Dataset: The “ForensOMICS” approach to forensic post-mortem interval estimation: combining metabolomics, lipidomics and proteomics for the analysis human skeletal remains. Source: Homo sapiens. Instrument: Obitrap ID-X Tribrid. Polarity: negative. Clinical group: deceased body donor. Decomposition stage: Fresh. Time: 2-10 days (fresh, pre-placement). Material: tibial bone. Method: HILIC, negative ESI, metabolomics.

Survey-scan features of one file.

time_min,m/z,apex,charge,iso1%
8.58,649.550,1.4e5,1,46
8.58,1075.835,5.3e4,-,-
8.58,862.644,4.8e4,-,-
8.58,1101.697,4.6e4,-,-
8.59,1006.723,1.2e5,-,-
8.59,686.426,1.0e5,-,-
8.59,1007.690,7.7e4,-,-
8.59,689.392,7.3e4,-,-
8.59,855.610,6.4e4,-,-
8.60,741.565,2.5e5,1,65
8.60,916.692,7.4e4,-,-
8.60,925.655,4.3e4,-,-
8.61,723.576,4.4e4,-,-
8.61,811.569,4.3e4,-,-
8.62,929.683,8.6e4,-,-
8.62,1059.684,6.2e4,1,71
8.62,783.631,5.2e4,-,-
8.63,914.694,2.5e5,1,58
8.63,759.612,2.0e5,1,60
8.63,911.642,1.5e5,1,65
8.63,1021.714,1.4e5,1,66
8.63,957.706,1.3e5,-,-
8.63,1032.739,9.2e4,-,-
8.63,826.639,9.0e4,1,55
8.63,652.543,6.2e4,-,-
8.63,1037.694,4.7e4,-,-
8.63,979.624,4.4e4,-,-
8.64,1004.708,1.4e5,-,-
8.64,653.545,1.2e5,1,36
8.64,1047.730,1.1e5,-,-
8.64,1049.745,9.2e4,-,-
8.64,1103.711,4.8e4,-,-
8.64,793.579,4.5e4,-,-
8.65,1178.775,2.2e5,1,63
8.65,991.696,1.8e5,-,-
8.65,797.611,7.9e4,1,54
8.65,846.615,5.4e4,-,-
8.65,1008.693,4.7e4,1,65
8.66,626.526,1.1e5,-,-
8.66,1053.674,5.5e4,-,-
8.66,927.669,5.0e4,-,-
8.66,737.592,2.5e5,1,51
8.66,783.595,7.5e4,-,-
8.66,1048.734,7.2e4,-,-
8.66,1080.694,5.8e4,-,-
8.66,1038.698,4.2e4,-,-
8.68,632.487,1.6e5,1,44
8.69,885.629,1.7e5,1,56
8.69,356.279,1.1e5,1,28
8.69,845.610,7.5e4,-,-
8.69,834.645,5.8e4,-,-
8.69,1086.707,4.7e4,1,73
8.69,781.577,4.6e4,-,-
8.69,918.672,1.2e5,-,-
8.69,869.670,1.2e5,1,59
8.69,1015.699,9.3e4,-,-
8.69,1079.693,6.9e4,-,-
8.69,1030.724,6.9e4,-,-
8.69,1063.709,6.7e4,-,-
8.69,1050.750,6.1e4,-,-
8.69,1020.728,5.2e4,-,-
8.69,527.288,4.8e4,-,-
8.70,1031.689,5.2e4,-,-
8.70,757.560,5.0e4,-,-
8.71,678.558,5.2e4,-,-
8.71,758.613,5.0e4,-,-
8.71,679.561,5.0e4,-,-
8.72,901.674,4.5e4,-,-
8.72,1064.713,4.3e4,-,-
8.73,813.599,8.4e4,1,73
8.74,1035.727,1.7e5,1,60
8.74,820.634,6.0e4,-,-
8.74,811.589,5.7e4,1,74
8.74,1060.733,5.0e4,-,-
8.75,824.631,2.2e5,-,-
8.75,911.639,7.1e4,-,-
8.75,860.595,5.2e4,1,79
8.75,560.347,4.8e4,-,-
8.76,1005.719,2.2e5,-,-
8.76,733.438,7.1e4,-,-
8.76,1016.748,5.9e4,-,-
8.79,1043.734,2.0e5,1,56
8.79,765.620,1.2e5,1,53
8.79,698.585,6.5e4,-,-
8.79,1013.684,5.6e4,-,-
8.79,864.619,4.7e4,-,-
8.79,1129.729,4.3e4,-,-
8.80,708.612,2.3e5,1,52
8.80,695.581,1.5e5,1,50
8.80,624.555,1.3e5,1,48
8.80,911.717,9.3e4,-,-
8.81,928.712,4.7e4,-,-
8.82,838.647,9.3e4,-,-
8.82,859.625,8.7e4,1,64
8.82,926.698,6.8e4,-,-
8.82,1042.723,6.1e4,-,-
8.82,1039.704,4.6e4,1,60
8.82,436.875,4.2e4,-,-
8.82,1063.756,4.2e4,-,-
8.83,969.699,2.2e5,-,-
8.83,602.526,1.4e5,1,36
8.83,726.385,5.1e4,-,-
8.83,728.557,1.7e5,1,49
8.83,959.676,6.1e4,-,-
8.83,853.675,4.6e4,-,-
8.83,492.897,4.2e4,-,-
8.84,682.596,2.0e5,1,44
8.84,953.720,1.1e5,1,91
8.84,872.679,1.1e5,1,52
8.84,1041.719,1.0e5,-,-
8.84,797.610,1.0e5,1,54
8.84,452.921,9.7e4,-,-
8.84,925.692,7.7e4,-,-
8.84,629.545,6.9e4,-,-
8.84,960.679,6.8e4,-,-
8.84,520.908,4.6e4,-,-
8.84,781.572,4.3e4,-,-
8.85,1084.707,2.3e5,1,63
8.85,446.904,2.1e5,-,-
8.85,599.526,1.9e5,1,46
8.85,863.658,1.8e5,1,54
8.85,970.704,1.7e5,-,-
8.85,626.545,1.3e5,1,48
8.85,919.724,1.3e5,1,81
8.85,445.258,1.3e5,1,27
8.85,723.533,8.1e4,1,68
8.85,362.939,7.1e4,-,-
8.85,712.607,6.7e4,1,54
8.85,767.602,4.7e4,-,-
8.85,672.568,4.7e4,-,-
8.85,926.731,4.5e4,-,-
8.86,903.689,2.5e5,-,-
8.86,839.618,1.7e5,-,-
8.86,508.874,1.2e5,-,-
8.86,885.642,9.9e4,1,51
8.86,576.861,8.8e4,-,-
8.86,846.666,8.4e4,1,62
8.86,1014.728,8.2e4,-,-
8.86,1152.694,4.3e4,1,77
8.87,440.887,1.8e5,-,-
8.87,953.750,1.7e5,-,-
8.87,958.735,1.5e5,-,-
8.87,813.600,9.1e4,-,-
8.87,927.708,8.7e4,-,-
8.87,1045.746,8.1e4,1,60
8.87,1020.733,6.9e4,-,-
8.87,845.671,5.6e4,-,-
8.88,384.933,1.1e5,-,-
8.90,991.706,2.3e5,-,-
8.90,514.891,1.5e5,-,-
8.90,1058.695,1.1e5,1,65
8.90,912.721,5.9e4,-,-
8.90,644.849,5.3e4,-,-
8.90,650.865,4.4e4,-,-
8.90,814.639,4.2e4,-,-
8.91,582.878,7.0e4,-,-
8.91,368.888,6.3e4,-,-
8.92,879.692,9.0e4,1,80
8.93,614.526,4.8e4,-,-
8.94,996.718,6.8e4,-,-
8.94,635.571,4.4e4,-,-
8.95,1031.735,1.3e5,-,-
8.95,1033.750,1.1e5,-,-
8.95,838.610,8.4e4,-,-
8.95,876.662,7.6e4,-,-
8.95,775.485,7.2e4,-,-
8.95,536.197,5.1e4,-,-
8.96,1055.616,2.2e5,1,61
8.96,1019.773,1.1e5,-,-
8.96,909.638,8.5e4,1,59
8.96,798.609,5.0e4,-,-
8.96,1129.620,4.6e4,-,-
8.96,931.615,4.4e4,-,-
8.97,1061.632,1.6e5,1,52
8.97,1123.603,1.1e5,1,47
8.97,864.811,8.3e4,-,-
8.97,973.661,5.7e4,-,-
8.97,865.826,4.8e4,-,-
8.97,1039.639,4.8e4,-,-
8.97,851.612,4.4e4,-,-
8.97,977.602,4.2e4,-,-
8.98,676.586,2.2e5,1,58
8.98,915.630,1.7e5,1,55
8.98,904.693,1.7e5,-,-
8.98,964.754,1.6e5,-,-
8.98,875.659,1.3e5,-,-
8.98,747.611,5.9e4,1,59
8.98,1034.756,5.4e4,-,-
8.98,941.633,5.3e4,-,-
8.98,935.708,5.1e4,-,-
8.98,1191.589,4.4e4,-,-
8.98,874.662,1.2e5,-,-
8.98,752.610,8.9e4,-,-
8.98,1020.775,8.2e4,1,63
8.98,942.644,5.5e4,-,-
8.99,972.658,1.1e5,-,-
8.99,761.570,8.4e4,1,64
8.99,983.616,5.6e4,1,62
8.99,1005.601,4.3e4,-,-
9.00,963.751,2.3e5,-,-
